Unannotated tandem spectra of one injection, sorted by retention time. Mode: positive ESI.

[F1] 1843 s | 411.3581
143.072/2
144.060/3
322.373/7
340.399/4
364.434/2
365.433/4
381.419/9
393.418/100
394.437/9

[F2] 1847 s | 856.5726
184.066/12
341.415/3
524.531/2
671.714/3
676.591/3
700.669/3
712.483/3
715.677/6
738.716/2
756.707/4
769.756/3
797.684/4
820.676/22
822.647/6
838.662/100
839.595/5

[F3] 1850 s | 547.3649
269.193/4
283.194/4
285.333/4
442.498/4
449.145/4
460.990/4
462.529/4
487.408/19
488.438/40
489.553/20
501.946/4
503.113/8
505.611/4
511.570/10
512.662/6
515.652/8
528.667/16
529.628/100
530.536/54
538.315/9
539.153/8
541.123/9

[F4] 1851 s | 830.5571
184.067/44
496.478/6
634.663/6
644.621/3
645.598/9
674.564/26
686.566/31
689.665/12
700.677/17
711.587/4
712.552/14
729.840/4
730.614/42
742.593/5
771.705/6
786.948/3
794.703/27
795.762/10
796.693/39
798.670/4
812.658/100
813.583/5

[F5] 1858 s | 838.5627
184.006/11
341.374/3
653.661/19
658.479/5
679.683/6
697.572/24
698.581/8
700.588/4
738.537/3
740.609/30
778.902/4
779.634/34
780.654/17
794.696/2
795.549/6
802.588/8
804.733/6
820.644/100
821.671/3

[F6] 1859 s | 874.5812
184.053/12
672.614/4
689.772/19
700.646/2
702.800/3
756.609/4
774.826/4
786.639/100
787.449/4
815.651/4
820.843/2
822.814/6
838.740/10
840.775/14
842.707/2
856.734/83
857.667/5

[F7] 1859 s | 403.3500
95.086/1
197.036/1
291.078/2
347.141/13
367.327/3
384.335/1
385.338/5
403.348/100

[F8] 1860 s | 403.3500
175.124/7
176.084/5
177.065/4
215.172/3
216.241/3
230.234/4
231.194/3
240.223/4
254.255/5
255.208/5
257.204/3
271.245/3
272.283/7
276.276/5
291.146/6
347.185/90
357.396/4
366.360/61
367.376/50
383.397/5
384.390/100
385.379/92

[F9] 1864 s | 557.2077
183.135/10
340.061/9
521.558/3
538.719/8
540.111/100
540.826/2

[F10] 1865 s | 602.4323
364.368/5
415.360/5
434.157/5
461.494/5
489.531/8
502.551/5
511.541/5
514.487/10
515.440/100
542.405/11
543.428/14
544.573/15
546.511/11
549.373/8
557.583/9
558.671/7
566.627/5
567.509/6
583.810/22
584.589/97
585.609/47
593.714/10

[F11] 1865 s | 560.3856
347.141/21
403.203/100
459.265/39
515.328/6

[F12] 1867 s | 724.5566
199.191/69
200.150/4
227.214/100
228.069/4
331.229/3
359.383/2
361.380/3
364.306/7
583.575/3
626.720/5
666.622/3
706.715/9
707.616/12

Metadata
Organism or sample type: Mus musculus; MERS coronavirus
Instrument: LTQ Orbitrap Velos
Preparation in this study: MPLEx chloroform/methanol extraction of lung homogenate; lipid (organic) phase analysed by LC-MS/MS on an LTQ Orbitrap Velos, positive mode, HSS T3 column.
Method: lipidomics LC-MS/MS positive mode, LTQ Orbitrap Velos, HSS T3
Material: lung
Treatment: icMERS-CoV MA1 infection, 5x10^6 pfu
Strain: C57BL/6J-hDPP4
Time: day 4
Dose: 5x10^6 pfu
Title: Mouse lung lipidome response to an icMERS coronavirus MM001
